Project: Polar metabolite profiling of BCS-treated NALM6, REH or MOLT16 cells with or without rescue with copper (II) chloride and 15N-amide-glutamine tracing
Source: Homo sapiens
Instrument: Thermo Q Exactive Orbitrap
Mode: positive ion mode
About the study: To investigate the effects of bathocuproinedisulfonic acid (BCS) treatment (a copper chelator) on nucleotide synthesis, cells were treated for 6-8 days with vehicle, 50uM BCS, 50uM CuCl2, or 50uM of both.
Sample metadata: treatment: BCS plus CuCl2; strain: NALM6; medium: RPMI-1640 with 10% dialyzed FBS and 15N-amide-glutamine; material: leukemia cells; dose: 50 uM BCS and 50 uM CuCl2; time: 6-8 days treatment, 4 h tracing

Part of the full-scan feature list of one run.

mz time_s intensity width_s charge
420.097 618 2.2e5 10 -
214.032 618 1.8e5 46 -
436.107 618 1.7e5 32 -
149.071 618 1.6e5 22 -
110.057 618 1.3e5 10 -
557.074 618 1.3e5 9 -
376.085 618 1.2e5 31 -
234.108 618 1.2e5 20 -
112.039 620 6.0e5 26 -
360.112 620 4.8e5 19 -
232.042 620 4.7e5 44 -
289.065 620 2.8e5 15 -
356.128 620 2.5e5 16 -
301.065 620 2.5e5 15 -
415.027 620 2.2e5 17 -
287.086 620 1.8e5 26 -
285.093 620 1.8e5 140 -
272.076 620 1.7e5 26 -
325.075 620 1.7e5 18 -
110.024 620 1.6e5 12 -
335.107 620 1.5e5 32 -
532.115 620 1.4e5 7 -
217.082 620 1.4e5 28 -
323.059 620 1.4e5 28 -
141.066 620 1.4e5 104 -
190.108 620 1.2e5 113 -
279.070 620 1.0e5 25 -
446.093 621 9.1e5 16 -
433.038 621 7.4e5 15 -
171.113 621 7.4e5 121 -
235.092 621 7.0e5 15 -
215.016 621 6.2e5 16 -
184.067 621 5.9e5 16 -
410.072 621 5.8e5 17 -
377.081 621 5.8e5 17 -
129.018 621 5.6e5 16 -
215.066 621 5.4e5 17 -
338.118 621 4.2e5 20 -
358.096 621 3.8e5 23 -
258.060 621 3.3e5 34 -
757.081 621 3.0e5 15 -
491.089 621 2.9e5 28 -
148.067 621 2.6e5 29 -
354.101 621 2.6e5 41 -
445.097 621 2.6e5 10 -
155.045 621 2.3e5 20 -
444.043 621 2.2e5 12 -
256.029 621 1.9e5 22 -
380.098 621 1.6e5 28 -
249.071 621 1.5e5 20 -
249.045 621 1.5e5 12 -
243.049 621 1.4e5 29 -
312.091 621 1.3e5 50 -
380.080 621 1.3e5 25 -
421.107 621 1.3e5 51 -
449.012 621 1.2e5 12 -
308.060 621 8.3e4 10 -
88.076 623 8.6e5 607 -
132.029 623 7.8e5 16 -
248.076 623 7.1e5 25 -
266.086 623 6.7e5 38 -
175.024 623 6.6e5 15 -
365.067 623 6.3e5 20 -
451.049 623 6.3e5 16 -
324.091 623 5.8e5 28 -
319.075 623 5.3e5 23 -
407.041 623 5.1e5 12 -
211.045 623 4.1e5 13 -
451.118 623 3.5e5 20 -
427.086 623 3.4e5 16 -
249.000 623 3.4e5 10 -
462.054 623 3.3e5 15 -
193.034 623 3.2e5 13 -
335.096 623 3.2e5 26 -
216.050 623 3.1e5 17 -
425.053 623 2.9e5 13 -
162.040 623 2.7e5 28 -
379.096 623 1.9e5 18 -
342.101 623 1.9e5 40 -
286.054 623 1.8e5 25 -
409.075 623 1.8e5 12 -
118.050 623 1.7e5 29 -
409.107 623 1.7e5 19 -
371.059 623 1.6e5 12 -
450.052 623 1.5e5 15 -
378.101 623 1.5e5 50 -
472.129 623 1.5e5 53 -
236.124 623 1.5e5 16 -
405.112 623 1.5e5 34 -
150.128 623 1.4e5 98 -
197.045 623 1.4e5 23 -
153.066 623 1.3e5 26 -
125.076 623 1.3e5 13 -
348.091 623 1.2e5 17 -
448.998 623 1.1e5 9 -
390.063 624 7.5e5 29 -
368.080 624 7.1e5 25 -
221.077 624 6.7e5 45 -
225.071 624 4.6e5 25 -
307.076 624 4.3e5 16 -
239.139 624 2.8e5 213 -
100.039 624 2.6e5 15 -
277.065 624 2.5e5 20 -
274.055 624 2.2e5 17 -
143.035 624 2.2e5 18 -
285.070 624 2.2e5 22 -
307.064 624 2.2e5 20 -
144.029 624 2.1e5 28 -
142.050 624 2.1e5 42 -
473.031 624 2.0e5 16 -
139.040 624 2.0e5 10 -
188.056 624 1.9e5 29 -
292.113 624 1.8e5 17 -
432.041 624 1.8e5 13 -
189.054 624 1.7e5 13 -
364.086 624 1.7e5 26 -
351.046 624 1.7e5 15 -
261.060 624 1.6e5 34 -
410.127 624 1.3e5 25 -
396.112 624 1.3e5 28 -
394.095 624 1.2e5 38 -
414.059 624 1.2e5 10 -
290.049 624 1.0e5 26 -
284.096 624 9.9e4 15 -
194.085 624 9.7e4 96 -
332.060 626 8.0e5 23 -
290.086 626 4.9e5 20 -
234.060 626 4.6e5 20 -
351.101 626 4.4e5 29 -
141.018 626 4.1e5 23 -
140.034 626 2.5e5 16 -
305.049 626 2.5e5 19 -
367.096 626 2.4e5 62 -
113.023 626 2.2e5 31 -
316.064 626 1.9e5 29 -
376.097 626 1.8e5 19 -
361.086 626 1.7e5 51 -
170.118 626 1.5e5 88 -
172.061 626 1.4e5 48 -
467.008 626 1.3e5 19 -
227.066 626 1.2e5 31 -
338.340 626 1.1e5 21 -
206.066 627 7.8e5 26 -
247.055 627 4.9e5 16 -
363.053 627 4.7e5 22 -
394.107 627 2.5e5 9 -
259.055 627 2.3e5 22 -
415.118 627 2.2e5 20 -
212.055 627 1.8e5 29 -
186.062 627 1.5e5 10 -
182.045 627 1.4e5 19 -
320.096 627 1.2e5 15 -
74.060 627 1.2e5 256 -
245.193 627 8.8e4 498 -
330.080 627 8.0e4 12 -
158.045 629 7.4e5 15 -
160.061 629 4.9e5 26 -
273.071 629 4.7e5 16 -
444.077 629 4.4e5 12 -
262.102 629 4.0e5 21 -
169.013 629 3.4e5 10 -
344.057 629 2.9e5 32 -
382.133 629 1.5e5 15 -
449.090 629 1.5e5 15 -
275.075 629 1.5e5 34 -
332.044 629 1.2e5 22 -
149.071 629 1.1e5 36 -
466.117 629 1.1e5 21 -
236.102 629 9.6e4 12 -
186.040 630 5.1e5 13 -
400.143 630 3.3e5 16 -
475.094 630 1.9e5 34 -
210.040 630 1.9e5 13 -
223.092 630 1.7e5 50 -
248.123 630 1.6e5 28 -
171.040 630 1.3e5 19 -
154.050 630 1.2e5 16 -
392.080 630 1.1e5 18 -
102.091 630 1.1e5 77 -
336.999 630 7.8e4 7 -
288.070 632 5.9e5 15 -
260.075 632 5.0e5 34 -
277.102 632 4.0e5 9 -
295.112 632 3.0e5 6 -
449.033 632 2.9e5 15 -
384.076 632 2.6e5 19 -
364.097 632 2.0e5 41 -
426.067 632 1.9e5 12 -
250.055 632 1.3e5 15 -
191.019 632 1.3e5 9 -
460.038 632 1.2e5 7 -
414.075 632 1.1e5 13 -
397.107 632 1.1e5 18 -
232.140 632 1.0e5 15 -
194.118 632 9.7e4 472 -
257.065 632 9.6e4 9 -
246.984 633 6.0e5 15 -
244.044 633 5.0e5 18 -
187.021 633 2.0e5 13 -
227.183 633 1.7e5 537 -
70.065 633 1.1e5 10 -
350.118 633 7.7e4 9 -
264.070 634 5.9e5 38 -
439.019 634 2.4e5 10 -
301.052 634 1.5e5 26 -
234.076 634 1.3e5 37 -
287.038 634 8.7e4 15 -
219.057 634 8.5e4 55 -
128.071 634 7.9e4 24 -
375.088 636 2.2e5 44 -
461.014 636 1.9e5 12 -
391.085 636 9.4e4 13 -
333.064 636 9.1e4 19 -
360.091 636 8.8e4 33 -
371.128 637 5.2e5 31 -
209.003 637 3.6e5 30 -
201.051 637 3.1e5 13 -
333.104 637 3.0e5 18 -
353.106 637 2.5e5 40 -
359.068 637 2.5e5 19 -
397.163 637 2.2e5 56 -
183.040 637 1.0e5 10 -
276.154 637 9.9e4 27 -
339.101 639 6.3e5 35 -
232.081 639 5.7e5 6 -
277.102 639 5.4e5 10 -
335.072 639 5.4e5 13 -
249.107 639 4.1e5 6 -
295.112 639 3.2e5 10 -
195.077 639 2.2e5 32 -
289.054 639 1.8e5 26 -
213.087 639 1.8e5 12 -
132.077 639 1.5e5 16 -
357.054 639 1.1e5 12 -
155.107 639 8.2e4 25 -
347.057 640 3.2e5 19 -
248.087 640 2.5e5 16 -
868.132 640 1.3e5 15 -
283.018 640 1.0e5 15 -
626.115 640 1.0e5 12 -
290.145 640 7.5e4 9 -
390.101 642 2.0e5 24 -
599.003 642 1.1e5 28 -
95.060 642 1.0e5 53 -
602.956 642 8.4e4 18 -
184.067 643 1.8e5 38 -
431.079 643 7.6e4 30 -
223.075 645 2.4e5 18 -
317.046 645 1.5e5 21 -
230.027 646 7.7e5 44 -
306.081 646 4.5e5 34 -
295.076 646 4.2e5 13 -
167.082 646 2.5e5 126 -
342.041 646 2.3e5 33 -
597.999 648 4.4e5 28 -
203.053 648 1.6e5 13 -
360.053 649 2.3e5 24 -
408.112 649 1.8e5 38 -
385.026 649 1.1e5 13 -
505.961 649 9.5e4 15 -
448.106 649 8.7e4 16 -
261.021 651 9.7e4 9 -
358.074 651 9.4e4 25 -
299.036 652 2.1e5 15 -
150.998 652 1.6e5 16 -
340.026 652 1.3e5 25 -
489.084 654 8.9e5 15 1
484.129 654 3.9e5 25 -
277.054 654 2.9e5 18 -
318.091 654 1.7e5 19 -
346.075 654 1.3e5 44 -
345.041 654 1.3e5 46 -
346.086 654 8.1e4 18 -
142.948 654 7.7e4 13 -
104.107 655 4.2e5 44 -
362.068 655 2.2e5 18 -
161.056 655 1.3e5 25 -
467.100 655 9.6e4 15 -
166.065 655 7.6e4 10 -
205.082 657 2.9e5 15 -
322.112 657 1.5e5 13 -
273.036 657 1.1e5 15 -
444.378 657 1.0e5 188 -
318.080 658 8.0e5 15 1
376.096 658 1.1e5 22 -
363.102 658 9.4e4 24 -
281.037 658 9.2e4 12 -
389.079 660 1.9e5 16 -
385.036 660 1.7e5 16 -
482.996 660 1.1e5 12 -
243.060 660 1.1e5 28 -
485.133 660 8.2e4 15 -
336.102 660 7.9e4 28 -
236.076 661 4.8e5 24 -
229.199 661 9.1e4 278 -
198.149 661 7.4e4 27 -
138.056 663 7.1e5 6 -
308.096 663 4.7e5 31 -
363.054 663 4.6e5 16 -
349.086 663 3.4e5 30 -
313.065 663 3.3e5 16 -
590.040 663 2.8e5 15 -
282.081 663 2.7e5 19 -
274.055 663 2.5e5 21 -
331.076 663 2.5e5 19 -
259.055 663 2.0e5 16 -
448.120 663 1.4e5 15 -
424.108 663 1.3e5 49 -
410.121 663 1.3e5 21 -
426.067 663 1.2e5 18 -
589.043 663 1.0e5 15 -
123.100 663 9.2e4 73 -
259.044 663 8.6e4 13 -
330.043 663 8.4e4 10 -
427.987 663 8.4e4 21 -
304.065 664 8.9e5 15 1
366.101 664 7.0e5 18 -
310.075 664 2.3e5 75 -
292.065 664 1.8e5 31 -
409.107 664 1.4e5 41 -
379.096 664 9.1e4 58 -
219.050 664 8.6e4 6 -
302.048 664 8.2e4 47 -
275.039 666 3.3e5 18 -
627.946 666 2.5e5 22 1
746.096 666 2.1e5 15 -
370.096 666 1.7e5 46 -
335.059 666 1.5e5 16 -
200.041 666 1.4e5 18 -
454.997 666 1.3e5 15 -
216.018 666 1.2e5 13 -
680.474 666 1.0e5 53 -
479.114 666 8.8e4 19 -
461.103 666 7.6e4 13 -
113.023 666 7.5e4 15 -
405.008 667 7.9e5 16 -
584.087 667 6.0e5 15 -
442.062 667 5.8e5 40 -
101.071 667 3.8e5 173 -
180.050 667 3.5e5 13 -
338.070 667 3.2e5 47 -
422.035 667 2.8e5 16 -
759.969 667 2.3e5 25 -
568.058 667 1.4e5 15 -
81.998 667 9.1e4 6 -
734.058 667 8.5e4 10 -
116.034 667 8.0e4 55 -
380.117 667 7.8e4 21 -
423.032 669 6.6e5 16 -
246.984 669 5.7e5 47 -
591.003 669 5.6e5 16 1
303.081 669 3.5e5 19 -
629.940 669 2.8e5 22 1
761.963 669 2.6e5 25 1
252.071 669 2.2e5 19 -
222.061 669 1.8e5 22 -
97.029 669 1.8e5 15 -
165.051 669 1.6e5 18 -
753.964 669 1.4e5 18 -
333.092 669 1.4e5 25 -
551.954 669 1.3e5 25 -
97.991 669 1.3e5 24 -
303.046 669 1.2e5 27 -
82.220 669 1.0e5 13 -
254.086 669 9.6e4 37 -
376.086 669 9.4e4 65 -
395.091 669 9.4e4 53 -
380.080 669 8.6e4 61 -
589.008 670 4.7e5 16 1
277.065 670 2.4e5 32 -
547.000 670 1.8e5 16 -
191.019 670 1.3e5 12 -
97.027 670 1.2e5 19 -
476.102 670 1.1e5 19 -
422.092 670 1.0e5 84 -
569.962 670 9.3e4 22 -
241.067 670 8.5e4 12 -
562.917 670 8.4e4 12 -
328.086 670 7.3e4 16 -
348.069 671 3.6e5 21 -
139.018 671 2.0e5 28 -
548.995 671 2.0e5 16 -
553.944 671 1.8e5 24 -
261.060 671 1.7e5 29 -
268.065 671 1.5e5 16 -
755.959 671 1.5e5 16 -
560.923 671 9.7e4 10 -
279.070 671 9.4e4 34 -
663.451 671 7.9e4 103 -
428.035 673 3.3e5 27 -
430.029 673 3.2e5 24 -
287.039 673 1.5e5 16 -
305.049 673 1.4e5 25 -
229.034 673 8.7e4 15 -
318.044 673 7.9e4 9 -
350.062 674 2.9e5 21 -
348.091 674 1.4e5 31 -
137.059 674 1.2e5 31 -
377.165 674 9.1e4 142 -
89.071 674 8.1e4 500 -
